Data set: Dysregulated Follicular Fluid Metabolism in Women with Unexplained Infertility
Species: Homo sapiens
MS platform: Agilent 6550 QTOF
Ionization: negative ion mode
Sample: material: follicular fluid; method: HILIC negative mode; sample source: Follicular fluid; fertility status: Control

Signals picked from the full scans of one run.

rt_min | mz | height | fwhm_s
1.95 | 551.457 | 1.8e4 | 35
1.95 | 297.146 | 1.1e4 | 27
1.95 | 365.238 | 1.1e4 | 33
1.95 | 325.267 | 9.5e3 | 15
1.95 | 229.048 | 9.2e3 | 20
1.95 | 321.235 | 8.5e3 | 18
1.95 | 427.207 | 7.5e3 | 24
1.95 | 571.485 | 6.7e3 | 42
1.95 | 835.621 | 6.4e3 | 49
1.95 | 599.516 | 6.0e3 | 42
1.95 | 134.890 | 5.9e3 | 39
1.95 | 230.007 | 4.7e3 | 30
1.95 | 555.431 | 3.7e3 | 22
1.95 | 359.227 | 3.6e3 | 16
1.95 | 337.228 | 3.6e3 | 34
1.95 | 229.013 | 3.6e3 | 25
1.95 | 165.037 | 3.3e3 | 27
1.95 | 361.233 | 3.0e3 | 15
1.95 | 771.622 | 2.4e3 | 57
1.95 | 659.499 | 2.3e3 | 53
2.03 | 367.151 | 4.0e5 | 23
2.03 | 557.448 | 1.1e5 | 27
2.03 | 559.462 | 6.0e4 | 27
2.03 | 495.396 | 2.4e4 | 23
2.03 | 561.476 | 1.5e4 | 30
2.03 | 297.237 | 1.4e4 | 18
2.03 | 299.252 | 1.3e4 | 18
2.03 | 204.977 | 9.8e3 | 22
2.03 | 425.108 | 6.4e3 | 16
2.03 | 293.205 | 5.5e3 | 16
2.03 | 726.528 | 5.1e3 | 57
2.03 | 411.339 | 3.8e3 | 23
2.03 | 535.461 | 2.7e3 | 27
2.03 | 537.474 | 2.5e3 | 27
2.03 | 209.149 | 2.3e3 | 43
2.08 | 369.166 | 2.7e5 | 19
2.08 | 202.997 | 1.5e4 | 27
2.08 | 531.430 | 7.9e3 | 27
2.08 | 600.378 | 6.8e3 | 30
2.08 | 505.414 | 5.1e3 | 27
